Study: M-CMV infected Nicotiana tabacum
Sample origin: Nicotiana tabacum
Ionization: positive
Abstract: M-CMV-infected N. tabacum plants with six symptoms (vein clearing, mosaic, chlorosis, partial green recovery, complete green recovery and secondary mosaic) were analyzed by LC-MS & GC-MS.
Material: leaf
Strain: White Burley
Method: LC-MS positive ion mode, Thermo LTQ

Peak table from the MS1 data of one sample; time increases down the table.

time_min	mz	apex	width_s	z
5.31	898.9	1.4e4	9	-
5.31	994.0	1.3e4	2	-
5.32	601.6	7.1e4	2	-
5.32	317.4	4.9e4	2	-
5.32	619.5	4.1e4	2	1
5.32	326.5	3.9e4	3	-
5.32	312.5	3.7e4	3	-
5.32	311.5	3.5e4	2	-
5.32	507.4	3.1e4	2	-
5.32	531.4	2.5e4	3	-
5.32	996.0	2.3e4	7	-
5.32	600.5	2.1e4	3	-
5.32	899.7	1.9e4	4	-
5.32	372.4	1.6e4	4	-
5.32	497.5	3.5e4	2	-
5.32	583.4	3.3e4	3	1
5.32	297.1	1.7e4	2	-
5.32	440.7	1.5e4	6	-
5.33	687.6	5.1e4	2	1
5.33	315.3	4.4e4	2	-
5.33	522.8	4.4e4	3	1
5.33	682.2	3.4e4	4	-
5.33	149.1	3.4e4	3	-
5.33	882.4	2.8e4	6	-
5.33	378.3	1.5e4	5	-
5.33	848.7	2.0e4	3	-
5.34	832.7	6.1e4	6	-
5.34	306.2	3.4e4	2	-
5.34	606.9	1.7e4	2	-
5.34	866.8	1.6e4	4	-
5.34	915.3	1.4e4	2	-
5.34	891.8	1.4e4	8	-
5.35	673.7	3.0e4	2	-
5.35	668.3	2.2e4	2	-
5.35	732.6	1.8e4	5	-
5.35	685.4	1.4e4	6	-
5.35	841.0	1.3e4	2	-
5.36	618.6	6.7e4	2	-
5.36	737.7	6.3e4	3	-
5.36	421.5	4.8e4	3	-
5.36	641.7	3.0e4	3	-
5.36	904.9	1.9e4	2	-
5.36	772.1	1.9e4	4	-
5.36	797.8	1.6e4	4	-
5.36	897.9	1.6e4	3	-
5.36	640.8	1.5e4	5	-
5.36	603.6	1.5e4	3	-
5.36	851.1	1.4e4	5	-
5.36	616.8	1.4e4	5	-
5.36	550.9	2.9e4	2	1
5.36	748.6	1.4e4	6	-
5.36	349.4	1.3e4	6	-
5.36	975.6	1.3e4	5	-
5.37	200.2	3.4e4	2	-
5.37	568.7	2.5e4	1	-
5.37	873.9	2.3e4	8	-
5.37	938.2	1.4e4	5	-
5.37	160.3	1.3e4	6	-
5.38	322.1	5.0e4	2	-
5.38	639.6	2.9e4	3	-
5.38	585.3	2.9e4	3	-
5.38	319.4	2.7e4	3	-
5.38	872.5	2.7e4	3	-
5.38	902.9	2.5e4	7	-
5.38	607.6	2.5e4	4	-
5.38	730.5	2.1e4	3	-
5.38	949.7	2.0e4	11	-
5.38	313.4	1.8e4	3	-
5.38	197.3	1.7e4	7	-
5.38	757.6	1.7e4	3	-
5.38	831.0	1.7e4	7	-
5.38	982.0	1.7e4	5	1
5.38	351.5	1.7e4	4	-
5.38	122.9	1.7e4	3	-
5.38	417.4	1.6e4	11	-
5.38	686.8	1.6e4	6	-
5.38	916.8	1.6e4	3	-
5.38	958.4	1.5e4	3	-
5.38	276.3	1.4e4	8	-
5.38	976.4	1.3e4	5	-
5.38	365.4	1.3e4	4	-
5.38	375.4	1.3e4	4	-
5.39	409.5	6.3e4	3	1
5.39	892.7	4.2e4	3	-
5.39	893.9	3.8e4	3	-
5.39	914.5	3.6e4	9	-
5.39	759.7	2.0e4	6	-
5.39	427.5	1.8e4	3	-
5.39	388.4	1.8e4	4	-
5.39	933.0	1.7e4	6	1
5.39	981.1	1.5e4	7	-
5.39	772.5	1.5e4	8	-
5.39	811.6	1.3e4	3	-
5.39	773.8	1.3e4	9	-
5.39	834.8	5.7e4	5	1
5.39	310.2	5.5e4	2	-
5.39	353.4	5.5e4	2	-
5.39	369.4	3.8e4	2	1
5.39	387.4	3.2e4	2	-
5.39	735.7	2.8e4	3	-
5.39	743.8	2.4e4	7	-
5.39	969.9	2.3e4	7	-
5.39	744.8	2.3e4	2	-
5.39	848.9	1.8e4	2	-
5.39	497.4	1.4e4	3	-
5.40	767.1	7.7e4	2	-
5.40	383.4	7.0e4	2	1
5.40	749.7	4.4e4	2	-
5.40	746.5	4.0e4	2	-
5.40	677.2	1.7e4	2	-
5.40	927.1	1.5e4	5	-
5.40	649.7	1.5e4	2	-
5.41	317.3	5.3e4	3	-
5.41	879.8	4.2e4	9	-
5.41	922.6	3.8e4	5	1
5.41	420.0	2.7e4	2	-
5.41	865.0	2.3e4	4	-
5.41	393.5	2.2e4	6	-
5.41	905.8	2.0e4	4	-
5.41	558.8	6.2e4	4	-
5.41	927.8	5.6e4	3	1
5.41	854.7	3.8e4	4	-
5.41	233.3	3.0e4	2	-
5.41	231.3	2.8e4	2	-
5.41	419.5	2.7e4	2	-
5.41	920.1	2.6e4	8	-
5.41	651.0	2.6e4	2	-
5.41	425.4	2.4e4	2	-
5.41	964.6	2.0e4	5	-
5.41	681.5	2.0e4	4	-
5.41	979.9	1.8e4	4	-
5.41	606.8	1.6e4	2	-
5.41	708.7	1.6e4	7	-
5.42	633.5	6.0e4	5	-
5.42	397.1	5.3e4	2	1
5.42	958.9	3.2e4	4	-
5.42	300.3	2.9e4	3	-
5.42	957.7	2.7e4	5	-
5.42	697.6	2.5e4	4	-
5.42	465.1	2.1e4	1	-
5.42	638.7	2.0e4	7	-
5.43	739.7	4.3e4	3	-
5.43	959.9	4.0e4	6	-
5.43	663.9	3.9e4	5	-
5.43	896.9	3.0e4	8	-
5.43	846.8	2.5e4	2	-
5.43	952.5	2.0e4	4	1
5.43	977.1	1.9e4	6	-
5.43	970.9	1.7e4	7	-
5.43	978.8	1.5e4	9	-
5.43	664.7	3.7e4	2	-
5.43	876.7	3.6e4	3	-
5.43	843.8	3.4e4	3	-
5.43	693.7	3.0e4	2	-
5.43	479.8	3.0e4	2	-
5.43	911.8	2.9e4	6	-
5.43	732.2	2.9e4	2	-
5.43	95.2	2.5e4	6	-
5.43	926.8	2.3e4	4	-
5.43	286.5	2.2e4	3	-
5.43	923.5	2.2e4	4	-
5.43	735.7	2.1e4	7	-
5.43	974.9	1.9e4	2	-
5.43	951.8	1.9e4	5	-
5.43	813.8	1.8e4	14	-
5.43	954.6	1.8e4	6	-
5.43	955.9	1.7e4	7	-
5.43	608.6	1.7e4	5	-
5.43	394.4	1.4e4	2	-
5.43	896.6	1.4e4	4	-
5.44	619.5	7.5e4	2	-
5.44	409.4	6.4e4	2	1
5.44	737.8	6.0e4	3	1
5.44	345.5	5.6e4	2	-
5.44	939.4	3.3e4	4	1
5.44	801.8	3.0e4	2	-
5.44	617.6	3.0e4	2	-
5.44	946.8	2.7e4	4	1
5.44	297.4	2.4e4	5	-
5.44	792.9	2.2e4	6	-
5.44	878.8	2.1e4	8	-
5.44	972.0	1.9e4	6	1
5.44	874.8	1.5e4	7	-
5.44	988.8	1.4e4	4	-
5.44	445.5	1.3e4	3	-
5.45	941.8	7.6e4	3	1
5.45	882.7	5.9e4	5	1
5.45	939.8	2.9e4	6	1
5.45	672.9	2.3e4	2	-
5.45	865.9	2.3e4	12	-
5.45	923.8	1.9e4	5	-
5.45	872.9	1.9e4	3	-
5.45	992.8	1.5e4	4	-
5.45	761.5	5.9e4	7	-
5.45	797.8	5.3e4	3	1
5.45	936.5	4.8e4	3	1
5.45	353.5	3.9e4	2	-
5.45	901.8	3.7e4	3	-
5.45	895.8	3.2e4	4	-
5.45	799.8	3.0e4	3	-
